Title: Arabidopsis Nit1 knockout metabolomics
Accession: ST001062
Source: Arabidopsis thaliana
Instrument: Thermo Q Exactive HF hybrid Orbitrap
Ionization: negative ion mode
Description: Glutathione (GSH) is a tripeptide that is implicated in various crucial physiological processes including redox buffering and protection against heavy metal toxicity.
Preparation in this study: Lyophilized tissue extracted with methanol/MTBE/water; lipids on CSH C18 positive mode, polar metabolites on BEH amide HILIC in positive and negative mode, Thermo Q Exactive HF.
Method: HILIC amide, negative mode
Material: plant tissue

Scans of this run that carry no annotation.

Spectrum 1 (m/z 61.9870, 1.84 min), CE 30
#	Product m/z	Abundance
1	61.9870	100

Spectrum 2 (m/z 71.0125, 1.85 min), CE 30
#	Product m/z	Abundance
1	71.0125	100
2	53.0019	3
3	54.7837	2

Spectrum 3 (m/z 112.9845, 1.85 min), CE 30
#	Product m/z	Abundance
1	68.9944	100
2	97.9298	19
3	88.9508	15

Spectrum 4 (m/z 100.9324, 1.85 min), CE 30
#	Product m/z	Abundance
1	100.9324	100
2	73.0281	6
3	59.0125	2

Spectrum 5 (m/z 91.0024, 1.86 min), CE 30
#	Product m/z	Abundance
1	52.6006	100

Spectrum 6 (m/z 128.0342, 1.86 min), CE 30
#	Product m/z	Abundance
1	128.0342	100
2	54.7863	2
3	116.5568	2
4	54.8238	2
5	92.5045	2
6	65.5360	2

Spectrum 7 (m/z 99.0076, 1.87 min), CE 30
#	Product m/z	Abundance
1	71.0126	100
2	99.0074	14

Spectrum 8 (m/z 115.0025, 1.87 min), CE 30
#	Product m/z	Abundance
1	71.0126	100
2	115.0024	48

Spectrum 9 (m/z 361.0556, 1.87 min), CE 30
#	Product m/z	Abundance
1	163.0249	100
2	74.9897	18
3	300.2925	11
4	121.1029	9

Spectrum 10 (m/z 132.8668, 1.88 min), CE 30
#	Product m/z	Abundance
1	132.8668	100
2	115.0025	3
3	71.0123	1
4	55.9838	1

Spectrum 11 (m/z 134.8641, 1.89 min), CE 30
#	Product m/z	Abundance
1	134.8643	100
2	134.8936	19

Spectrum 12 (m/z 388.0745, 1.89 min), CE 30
#	Product m/z	Abundance
1	61.9871	100

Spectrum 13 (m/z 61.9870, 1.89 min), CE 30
#	Product m/z	Abundance
1	61.9870	100

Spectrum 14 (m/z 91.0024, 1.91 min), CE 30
#	Product m/z	Abundance
1	82.6301	100

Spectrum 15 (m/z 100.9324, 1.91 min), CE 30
#	Product m/z	Abundance
1	100.9324	100
2	73.0280	4
3	59.0124	3
4	73.0041	2

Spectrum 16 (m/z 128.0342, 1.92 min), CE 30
#	Product m/z	Abundance
1	128.0343	100
2	112.0478	2
3	82.6970	2
4	60.2741	2

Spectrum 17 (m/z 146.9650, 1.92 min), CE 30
#	Product m/z	Abundance
1	61.9870	100

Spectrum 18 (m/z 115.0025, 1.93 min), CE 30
#	Product m/z	Abundance
1	71.0125	100
2	115.0025	67
3	86.9898	8

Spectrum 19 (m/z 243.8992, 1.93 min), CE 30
#	Product m/z	Abundance
1	61.9870	100
2	243.8993	46
3	197.9059	46

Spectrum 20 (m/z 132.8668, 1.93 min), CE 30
#	Product m/z	Abundance
1	132.8668	100
2	115.0026	1

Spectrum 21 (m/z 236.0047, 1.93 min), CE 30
#	Product m/z	Abundance
1	61.9870	100
2	214.7678	3

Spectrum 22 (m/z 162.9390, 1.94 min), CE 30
#	Product m/z	Abundance
1	61.9870	100
2	91.0541	5
3	116.9198	5

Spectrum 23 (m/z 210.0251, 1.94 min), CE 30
#	Product m/z	Abundance
1	61.9870	100

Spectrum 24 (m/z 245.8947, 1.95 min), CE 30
#	Product m/z	Abundance
1	61.9870	100
2	245.8948	43
3	199.9014	40

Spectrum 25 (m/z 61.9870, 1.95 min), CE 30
#	Product m/z	Abundance
1	61.9870	100

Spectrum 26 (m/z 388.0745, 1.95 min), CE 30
#	Product m/z	Abundance
1	61.9870	100

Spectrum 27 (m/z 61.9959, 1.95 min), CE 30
#	Product m/z	Abundance
1	61.9870	100

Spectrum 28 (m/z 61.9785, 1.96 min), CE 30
#	Product m/z	Abundance
1	61.9870	100

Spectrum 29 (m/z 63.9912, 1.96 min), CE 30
#	Product m/z	Abundance
1	63.9913	100

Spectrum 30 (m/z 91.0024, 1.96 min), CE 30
#	Product m/z	Abundance
1	58.2874	100
2	84.5278	73

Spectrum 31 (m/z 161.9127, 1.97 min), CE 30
#	Product m/z	Abundance
1	115.9196	100
2	61.9870	43
3	161.9128	31

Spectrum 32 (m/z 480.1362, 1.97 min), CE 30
#	Product m/z	Abundance
1	61.9870	100

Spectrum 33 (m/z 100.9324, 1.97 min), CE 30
#	Product m/z	Abundance
1	100.9324	100
2	73.0282	5
3	59.0124	3
4	71.0172	2

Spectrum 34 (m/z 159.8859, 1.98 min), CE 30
#	Product m/z	Abundance
1	61.9870	100
2	159.8858	50
3	113.9251	12
4	57.9744	3

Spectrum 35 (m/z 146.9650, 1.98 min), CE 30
#	Product m/z	Abundance
1	61.9870	100

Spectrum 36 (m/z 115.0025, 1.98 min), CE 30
#	Product m/z	Abundance
1	71.0126	100
2	115.0026	60

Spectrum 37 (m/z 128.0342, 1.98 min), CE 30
#	Product m/z	Abundance
1	128.0342	100
2	92.7827	2
3	67.5519	2
4	66.2354	2
5	67.1943	2
6	53.9101	1

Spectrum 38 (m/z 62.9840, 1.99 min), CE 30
#	Product m/z	Abundance
1	62.9841	100
2	62.9911	31

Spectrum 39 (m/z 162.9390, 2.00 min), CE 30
#	Product m/z	Abundance
1	61.9870	100
2	116.9197	13

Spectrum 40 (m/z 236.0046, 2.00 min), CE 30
#	Product m/z	Abundance
1	61.9870	100

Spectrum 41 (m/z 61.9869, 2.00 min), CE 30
#	Product m/z	Abundance
1	61.9870	100

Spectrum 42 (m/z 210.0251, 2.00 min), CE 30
#	Product m/z	Abundance
1	61.9870	100

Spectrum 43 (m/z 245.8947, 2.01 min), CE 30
#	Product m/z	Abundance
1	61.9870	100
2	199.9013	42
3	245.8947	40
4	213.9877	4

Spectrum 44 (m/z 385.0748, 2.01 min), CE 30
#	Product m/z	Abundance
1	61.9870	100
2	205.0511	4
3	223.0616	4

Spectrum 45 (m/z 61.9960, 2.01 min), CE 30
#	Product m/z	Abundance
1	61.9870	100

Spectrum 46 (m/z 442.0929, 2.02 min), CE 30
#	Product m/z	Abundance
1	61.9870	100

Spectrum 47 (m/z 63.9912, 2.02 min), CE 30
#	Product m/z	Abundance
1	63.9913	100

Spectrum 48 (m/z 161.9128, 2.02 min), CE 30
#	Product m/z	Abundance
1	115.9196	100
2	61.9870	36
3	161.9128	32

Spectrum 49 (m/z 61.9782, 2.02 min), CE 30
#	Product m/z	Abundance
1	61.9870	100

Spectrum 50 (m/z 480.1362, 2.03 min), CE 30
#	Product m/z	Abundance
1	61.9870	100

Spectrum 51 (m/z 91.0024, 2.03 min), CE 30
#	Product m/z	Abundance
1	53.4524	100
2	52.2450	97

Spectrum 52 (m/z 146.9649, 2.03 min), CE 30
#	Product m/z	Abundance
1	61.9870	100

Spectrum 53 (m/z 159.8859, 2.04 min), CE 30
#	Product m/z	Abundance
1	61.9870	100
2	159.8859	53
3	113.9251	13

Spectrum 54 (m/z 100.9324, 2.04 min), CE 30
#	Product m/z	Abundance
1	100.9325	100
2	55.0176	14
3	73.0281	5
4	59.0125	4
5	65.9625	3

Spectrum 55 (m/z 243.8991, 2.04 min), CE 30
#	Product m/z	Abundance
1	61.9870	100
2	197.9060	43
3	243.8994	37

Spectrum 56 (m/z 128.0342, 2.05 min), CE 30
#	Product m/z	Abundance
1	128.0343	100
2	64.8762	2
3	92.5424	2
4	53.9624	2
5	122.8746	2

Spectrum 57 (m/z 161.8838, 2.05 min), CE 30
#	Product m/z	Abundance
1	115.9196	100
2	61.9870	38
3	161.8837	18

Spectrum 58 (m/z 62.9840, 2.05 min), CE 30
#	Product m/z	Abundance
1	62.9841	100
2	62.9910	32

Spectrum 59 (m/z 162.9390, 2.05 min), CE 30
#	Product m/z	Abundance
1	61.9870	100
2	116.9197	15

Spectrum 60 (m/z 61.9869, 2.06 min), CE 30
#	Product m/z	Abundance
1	61.9870	100
